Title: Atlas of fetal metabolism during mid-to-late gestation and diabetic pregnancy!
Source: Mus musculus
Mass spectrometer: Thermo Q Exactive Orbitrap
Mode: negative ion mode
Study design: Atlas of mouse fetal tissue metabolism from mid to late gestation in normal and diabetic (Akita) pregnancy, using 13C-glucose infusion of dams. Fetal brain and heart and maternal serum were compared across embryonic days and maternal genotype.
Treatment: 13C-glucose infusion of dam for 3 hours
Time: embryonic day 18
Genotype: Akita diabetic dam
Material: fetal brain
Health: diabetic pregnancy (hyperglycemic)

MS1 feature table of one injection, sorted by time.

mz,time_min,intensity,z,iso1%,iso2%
190.9466,5.61,6.2e4,-,-,-
116.1025,5.61,5.8e4,-,-,-
116.0367,5.61,5.7e4,-,-,-
148.0614,5.61,5.4e4,-,-,-
116.0851,5.61,5.1e4,-,-,-
129.0026,5.61,3.9e4,-,-,-
345.0217,5.61,3.7e4,-,-,-
395.0943,5.61,3.6e4,-,-,-
185.0246,5.61,3.1e4,-,-,-
191.0447,5.61,2.9e4,-,-,-
487.1299,5.61,2.8e4,-,-,-
308.0983,5.61,2.7e4,-,-,-
433.0725,5.61,2.5e4,-,-,-
213.0006,5.61,2.5e4,-,-,-
327.0436,5.61,2.5e4,-,-,-
317.0983,5.61,2.3e4,-,-,-
306.0571,5.61,2.1e4,-,-,-
223.0272,5.61,1.7e4,-,-,-
304.0518,5.61,1.6e4,-,-,-
784.1479,5.66,9.0e4,1,33,-
150.0407,5.66,5.3e4,-,-,-
391.5703,5.66,4.5e4,-,-,-
371.0819,5.66,3.9e4,-,-,-
94.9692,5.66,3.0e4,-,-,-
454.1488,5.66,2.8e4,-,-,-
192.0868,5.66,2.8e4,-,-,-
166.1105,5.66,2.7e4,-,-,-
152.0218,5.66,2.1e4,-,-,-
206.0657,5.66,1.9e4,-,-,-
166.9561,5.66,1.7e4,-,-,-
233.0770,5.71,1.8e5,1,14,-
115.0021,5.71,1.1e5,-,-,-
206.0456,5.71,8.1e4,1,24,-
143.0448,5.71,7.6e4,-,-,-
250.0358,5.71,6.5e4,-,-,-
116.0599,5.71,5.5e4,-,-,-
240.0538,5.71,5.4e4,-,-,-
302.1349,5.71,5.0e4,-,-,-
298.9127,5.71,3.2e4,-,-,-
455.0960,5.71,2.7e4,-,-,-
188.9382,5.71,2.5e4,-,-,-
210.9852,5.71,2.1e4,-,-,-
208.0692,5.71,2.1e4,-,-,-
377.1413,5.71,2.1e4,-,-,-
417.0772,5.71,1.8e4,-,-,-
220.9354,5.71,1.7e4,-,-,-
214.0209,5.71,1.7e4,-,-,-
105.0179,5.77,1.6e5,-,-,-
194.9047,5.77,4.0e4,-,-,-
215.0916,5.77,2.7e4,-,-,-
342.0419,5.77,2.0e4,-,-,-
170.0811,5.77,1.9e4,-,-,-
134.9716,5.77,1.9e4,-,-,-
149.0440,5.82,1.9e5,-,-,-
165.0755,5.82,1.5e5,-,-,-
114.0410,5.82,6.4e4,-,-,-
114.0861,5.82,6.4e4,-,-,-
258.9202,5.82,5.4e4,-,-,-
116.9271,5.82,4.7e4,-,-,-
145.0604,5.82,4.6e4,-,-,-
154.9459,5.82,4.1e4,-,-,-
173.9564,5.82,3.2e4,-,-,-
296.0727,5.82,3.1e4,-,-,-
205.0817,5.82,3.0e4,-,-,-
423.0885,5.82,3.0e4,-,-,-
196.0276,5.82,2.8e4,-,-,-
174.9534,5.82,2.2e4,-,-,-
341.0716,5.82,2.1e4,-,-,-
400.0904,5.82,2.1e4,-,-,-
360.1039,5.82,1.9e4,-,-,-
338.0721,5.82,1.9e4,-,-,-
320.0613,5.82,1.9e4,-,-,-
363.0199,5.82,1.8e4,-,-,-
172.0452,5.82,1.7e4,-,-,-
110.0233,5.82,1.6e4,-,-,-
201.0868,5.82,1.5e4,-,-,-
80.0103,5.82,1.5e4,-,-,-
254.0331,5.87,1.4e5,-,-,-
131.0448,5.87,1.4e5,-,-,-
88.0389,5.87,1.2e5,-,-,-
187.1075,5.87,1.1e5,-,-,-
236.0039,5.87,9.3e4,-,-,-
212.0222,5.87,8.7e4,-,-,-
114.0675,5.87,8.3e4,-,-,-
365.0350,5.87,8.1e4,-,-,-
184.0601,5.87,7.7e4,-,-,-
222.0431,5.87,7.1e4,-,-,-
232.0641,5.87,4.6e4,-,-,-
138.0215,5.87,3.8e4,-,-,-
177.0394,5.87,3.5e4,-,-,-
347.0248,5.87,3.5e4,-,-,-
305.0619,5.87,3.4e4,-,-,-
235.9526,5.87,3.1e4,-,-,-
128.0088,5.87,3.1e4,-,-,-
253.0306,5.87,2.9e4,-,-,-
201.0758,5.87,2.8e4,-,-,-
281.0508,5.87,2.8e4,-,-,-
295.9939,5.87,2.5e4,-,-,-
305.0105,5.87,2.2e4,-,-,-
310.1290,5.87,1.5e4,-,-,-
170.9956,5.92,2.4e5,-,-,-
252.1082,5.92,1.0e5,-,-,-
216.0866,5.92,9.8e4,-,-,-
413.1351,5.92,7.7e4,-,-,-
140.0702,5.92,7.4e4,-,-,-
117.0647,5.92,6.9e4,-,-,-
390.9804,5.92,5.4e4,-,-,-
336.8975,5.92,5.1e4,-,-,-
180.0400,5.92,4.8e4,-,-,-
180.0927,5.92,4.6e4,-,-,-
317.1108,5.92,2.9e4,-,-,-
182.9797,5.92,2.7e4,-,-,-
173.0442,5.92,2.7e4,-,-,-
277.0855,5.92,2.6e4,-,-,-
362.9684,5.92,2.6e4,-,-,-
94.9823,5.92,2.0e4,-,-,-
154.0471,5.92,1.9e4,-,-,-
343.0623,5.92,1.8e4,-,-,-
461.9756,5.92,1.6e4,-,-,-
382.9942,5.92,1.6e4,-,-,-
208.9336,5.92,1.5e4,-,-,-
323.0721,5.92,1.5e4,-,-,-
179.0338,5.92,1.4e4,-,-,-
372.0925,5.97,2.1e5,1,17,-
354.0820,5.97,1.2e5,-,-,-
405.1032,5.97,1.0e5,-,-,-
114.0225,5.97,9.7e4,-,-,-
242.0402,5.97,9.5e4,-,-,-
399.0953,5.97,8.4e4,-,-,-
594.2087,5.97,8.0e4,-,-,-
348.0860,5.97,7.3e4,-,-,-
361.1396,5.97,6.7e4,-,-,-
114.0878,5.97,6.6e4,-,-,-
229.0472,5.97,6.1e4,-,-,-
429.1500,5.97,5.1e4,-,-,-
218.0214,5.97,4.7e4,-,-,-
586.1771,5.97,4.7e4,-,-,-
333.9942,5.97,4.5e4,-,-,-
217.1182,5.97,4.0e4,-,-,-
163.0387,5.97,3.9e4,-,-,-
369.0980,5.97,3.7e4,-,-,-
371.1082,5.97,3.6e4,-,-,-
402.0923,5.97,3.6e4,-,-,-
392.0583,5.97,3.2e4,-,-,-
406.9011,5.97,2.7e4,-,-,-
232.0930,5.97,2.6e4,-,-,-
175.0599,5.97,2.4e4,-,-,-
114.0601,5.97,2.3e4,-,-,-
114.0710,5.97,2.1e4,-,-,-
115.0516,5.97,2.1e4,-,-,-
241.0933,5.97,2.0e4,-,-,-
244.1181,5.97,1.9e4,-,-,-
258.0142,5.97,1.8e4,-,-,-
369.1117,5.97,1.7e4,-,-,-
137.9852,5.97,1.6e4,-,-,-
157.0605,5.97,1.4e4,-,-,-
334.9906,6.02,2.1e5,1,15,-
239.0027,6.02,1.7e5,-,-,-
316.9799,6.02,1.3e5,-,-,-
134.9870,6.02,1.3e5,-,-,-
282.0836,6.02,1.1e5,-,-,-
252.0651,6.02,1.1e5,-,-,-
211.0383,6.02,1.0e5,-,-,-
167.0119,6.02,7.4e4,-,-,-
135.0338,6.02,6.2e4,-,-,-
182.9960,6.02,5.0e4,-,-,-
114.0505,6.02,4.8e4,-,-,-
135.0684,6.02,4.7e4,-,-,-
333.0113,6.02,4.5e4,-,-,-
180.1311,6.02,4.4e4,-,-,-
135.0328,6.02,4.3e4,-,-,-
238.0064,6.02,3.9e4,-,-,-
290.0875,6.02,3.8e4,-,-,-
332.1344,6.02,3.6e4,-,-,-
315.9835,6.02,3.6e4,-,-,-
324.0564,6.02,3.4e4,-,-,-
255.0346,6.02,3.3e4,-,-,-
377.1552,6.02,2.6e4,-,-,-
181.0620,6.02,2.4e4,-,-,-
135.0178,6.02,2.3e4,-,-,-
207.0331,6.02,2.2e4,-,-,-
379.0979,6.02,2.0e4,-,-,-
107.0488,6.02,1.7e4,-,-,-
162.0395,6.02,1.7e4,-,-,-
287.0976,6.02,1.6e4,-,-,-
411.0883,6.02,1.6e4,-,-,-
295.0833,6.08,2.5e5,1,17,-
308.9943,6.08,1.6e5,-,-,-
294.0871,6.08,6.5e4,-,-,-
159.0761,6.08,6.3e4,-,-,-
273.0280,6.08,6.1e4,-,-,-
232.9236,6.08,5.4e4,-,-,-
114.0183,6.08,4.1e4,-,-,-
338.0028,6.08,3.6e4,-,-,-
378.1031,6.08,3.3e4,-,-,-
105.9345,6.08,3.2e4,-,-,-
144.0652,6.08,2.5e4,-,-,-
283.0676,6.08,2.2e4,-,-,-
156.0766,6.08,1.7e4,-,-,-
164.0374,6.13,2.5e5,-,-,-
341.1707,6.13,1.7e5,1,16,-
328.0593,6.13,1.4e5,1,25,21
309.0456,6.13,1.2e5,1,17,-
326.0719,6.13,7.1e4,-,-,-
141.0655,6.13,6.9e4,-,-,-
220.0816,6.13,4.5e4,-,-,-
356.0647,6.13,4.3e4,-,-,-
175.0713,6.13,4.2e4,-,-,-
236.0767,6.13,3.6e4,-,-,-
331.0697,6.13,3.4e4,-,-,-
356.1190,6.13,2.7e4,-,-,-
114.0501,6.13,2.6e4,-,-,-
175.0236,6.13,2.2e4,-,-,-
159.0397,6.13,1.9e4,-,-,-
193.0343,6.13,1.7e4,-,-,-
174.0760,6.13,1.7e4,-,-,-
245.1135,6.18,9.4e4,-,-,-
135.0230,6.18,8.3e4,-,-,-
339.1912,6.18,4.7e4,-,-,-
363.1529,6.18,4.5e4,-,-,-
238.0496,6.18,3.8e4,-,-,-
362.1018,6.18,3.5e4,-,-,-
361.1244,6.18,2.8e4,-,-,-
135.0212,6.18,2.6e4,-,-,-
160.0601,6.18,2.4e4,-,-,-
287.0636,6.18,2.4e4,-,-,-
133.0128,6.23,2.3e5,-,-,-
103.0022,6.23,1.1e5,-,-,-
135.0113,6.23,7.0e4,-,-,-
141.0155,6.23,6.8e4,-,-,-
347.1089,6.23,6.3e4,-,-,-
347.0573,6.23,5.7e4,-,-,-
185.0056,6.23,5.4e4,-,-,-
325.0403,6.23,5.1e4,-,-,-
355.0510,6.23,4.5e4,-,-,-
120.0652,6.23,4.2e4,-,-,-
206.1021,6.23,3.1e4,-,-,-
193.0707,6.23,3.0e4,-,-,-
178.1075,6.23,2.5e4,-,-,-
479.0776,6.23,2.4e4,-,-,-
216.0140,6.23,1.5e4,-,-,-
240.1427,6.23,1.3e4,-,-,-
220.1180,6.28,2.3e5,1,10,-
158.1173,6.28,1.4e5,-,-,-
135.0708,6.28,1.2e5,-,-,-
99.0437,6.28,1.0e5,-,-,-
365.1190,6.28,9.8e4,-,-,-
73.0281,6.28,8.9e4,-,-,-
135.0439,6.28,5.4e4,-,-,-
345.1027,6.28,5.1e4,-,-,-
154.0165,6.28,4.8e4,-,-,-
195.0738,6.28,4.6e4,-,-,-
160.0966,6.28,3.9e4,-,-,-
203.1028,6.28,3.5e4,-,-,-
262.1289,6.28,3.0e4,-,-,-
161.0555,6.28,3.0e4,-,-,-
287.1825,6.28,2.7e4,-,-,-
209.0656,6.28,2.4e4,-,-,-
204.0869,6.28,2.3e4,-,-,-
304.1009,6.28,2.0e4,-,-,-
160.9480,6.28,1.8e4,-,-,-
174.0395,6.33,1.7e5,-,-,-
303.0575,6.33,1.5e5,-,-,-
315.0922,6.33,1.2e5,-,-,-
197.0210,6.33,8.8e4,-,-,-
437.0690,6.33,7.0e4,-,-,-
335.0495,6.33,6.9e4,-,-,-
135.0459,6.33,6.4e4,-,-,-
90.9699,6.33,5.6e4,-,-,-
267.0245,6.33,4.9e4,-,-,-
135.0242,6.33,4.3e4,-,-,-
135.0132,6.33,3.6e4,-,-,-
144.1016,6.33,3.3e4,-,-,-
173.0809,6.33,3.1e4,-,-,-
403.0270,6.33,2.8e4,-,-,-
455.0794,6.33,2.5e4,-,-,-
191.0549,6.33,2.4e4,-,-,-
157.0105,6.33,2.3e4,-,-,-
182.9488,6.33,2.2e4,-,-,-
74.9924,6.33,1.7e4,-,-,-
158.1255,6.33,1.4e4,-,-,-
323.0780,6.39,1.5e5,1,22,-
279.0521,6.39,8.0e4,-,-,-
377.0577,6.39,3.7e4,-,-,-
322.0812,6.39,3.4e4,-,-,-
357.0314,6.39,2.9e4,-,-,-
353.0886,6.39,2.3e4,-,-,-
307.0663,6.44,1.7e5,1,14,-
359.0471,6.44,1.3e5,-,-,-
252.9347,6.44,8.5e4,-,-,-
140.9178,6.44,8.5e4,-,-,-
142.9158,6.44,8.3e4,-,-,-
298.0228,6.44,4.1e4,-,-,-
361.0061,6.44,3.0e4,-,-,-
178.0707,6.44,2.3e4,-,-,-
435.0531,6.44,2.3e4,-,-,-
284.1246,6.44,2.1e4,-,-,-
332.1244,6.44,1.6e4,-,-,-
183.0230,6.44,1.5e4,-,-,-
258.9816,6.49,2.3e5,1,13,97
80.9154,6.49,2.0e5,-,-,-
205.0366,6.49,2.0e5,-,-,-
78.9174,6.49,1.8e5,-,-,-
196.0734,6.49,1.6e5,-,-,-
411.0813,6.49,1.1e5,-,-,-
257.0771,6.49,1.0e5,-,-,-
269.9613,6.49,8.8e4,-,-,-
254.9325,6.49,8.6e4,-,-,-
271.9593,6.49,7.1e4,-,-,-
282.1187,6.49,5.3e4,-,-,-
198.0703,6.49,4.6e4,-,-,-
272.0538,6.49,3.5e4,-,-,-
125.0342,6.49,3.4e4,-,-,-
303.0010,6.49,3.4e4,-,-,-
256.0586,6.49,3.1e4,-,-,-
252.0538,6.49,3.0e4,-,-,-
192.9871,6.49,2.9e4,-,-,-
449.1032,6.49,2.9e4,-,-,-
211.0824,6.49,2.7e4,-,-,-
166.0213,6.49,2.5e4,-,-,-
339.0014,6.49,2.3e4,-,-,-
205.5384,6.49,2.0e4,-,-,-
226.9535,6.49,2.0e4,-,-,-
134.9598,6.49,1.6e4,-,-,-
221.0517,6.55,1.4e5,-,-,-
293.0540,6.55,1.3e5,-,-,-
254.8813,6.55,1.3e5,-,-,-
164.8348,6.55,1.3e5,-,-,-
252.8833,6.55,1.2e5,-,-,-
218.0422,6.55,1.1e5,-,-,-
257.8184,6.55,6.4e4,-,-,-
255.8214,6.55,6.4e4,-,-,-
96.9578,6.55,6.1e4,-,-,-
295.0509,6.55,5.1e4,-,-,-
223.0492,6.55,4.8e4,-,-,-
219.0358,6.55,4.5e4,-,-,-
270.9277,6.55,4.4e4,-,-,-
283.0292,6.55,4.3e4,-,-,-
268.9297,6.55,4.3e4,-,-,-
134.8636,6.55,4.0e4,-,-,-
224.0118,6.55,3.7e4,-,-,-
220.0389,6.55,3.5e4,-,-,-
159.5411,6.55,3.3e4,-,-,-
74.9605,6.55,2.9e4,-,-,-
265.0017,6.55,2.8e4,-,-,-
188.0665,6.55,2.7e4,-,-,-
342.0735,6.55,2.7e4,-,-,-
168.8349,6.55,2.4e4,-,-,-
330.8605,6.55,1.8e4,-,-,-
92.9266,6.60,1.4e5,-,-,-
94.9236,6.60,1.1e5,-,-,-
330.9180,6.60,7.9e4,-,-,-
245.0062,6.60,7.6e4,-,-,-
312.9075,6.60,7.5e4,-,-,-
132.8664,6.60,7.2e4,-,-,-
201.8008,6.60,6.5e4,-,-,-
304.0151,6.60,6.0e4,-,-,-
165.0328,6.60,5.8e4,-,-,-
239.1142,6.60,5.7e4,-,-,-
196.0639,6.60,5.1e4,-,-,-
190.0499,6.60,4.1e4,-,-,-
306.0122,6.60,4.0e4,-,-,-
314.9046,6.60,3.4e4,-,-,-
228.9006,6.60,3.3e4,-,-,-
218.9399,6.60,3.1e4,-,-,-
150.8853,6.60,3.1e4,-,-,-
379.0678,6.60,2.7e4,-,-,-
174.9769,6.60,2.5e4,-,-,-
259.8156,6.60,2.1e4,-,-,-
226.9050,6.65,9.2e4,-,-,-
327.0857,6.65,8.8e4,-,-,-
96.9786,6.65,6.1e4,-,-,-
364.9839,6.65,5.4e4,-,-,-
96.9930,6.65,5.3e4,-,-,-
229.0117,6.65,3.1e4,-,-,-
184.9533,6.65,2.3e4,-,-,-
248.9776,6.65,2.0e4,-,-,-
348.0863,6.70,1.4e5,-,-,-
262.9953,6.70,1.4e5,-,-,-
260.9972,6.70,1.3e5,-,-,-
250.0925,6.70,1.1e5,-,-,-
286.1232,6.70,1.0e5,-,-,-
325.0937,6.70,9.6e4,-,-,-
253.1026,6.70,3.8e4,-,-,-
379.0147,6.70,3.8e4,-,-,-
269.0144,6.70,3.8e4,-,-,-
229.0302,6.70,3.5e4,-,-,-
283.1131,6.70,3.3e4,-,-,-
94.9900,6.70,2.9e4,-,-,-
185.0112,6.76,2.3e5,-,-,-
187.0906,6.76,2.2e5,-,-,-
118.0633,6.76,1.9e5,-,-,-
344.0743,6.76,1.8e5,-,-,-
248.0532,6.76,1.7e5,-,-,-
225.0645,6.76,1.7e5,-,-,-
286.9113,6.76,1.6e5,-,-,-
371.1354,6.76,1.5e5,-,-,-
326.0639,6.76,1.5e5,-,-,-
118.0149,6.76,1.5e5,-,-,-
144.0050,6.76,1.3e5,-,-,-
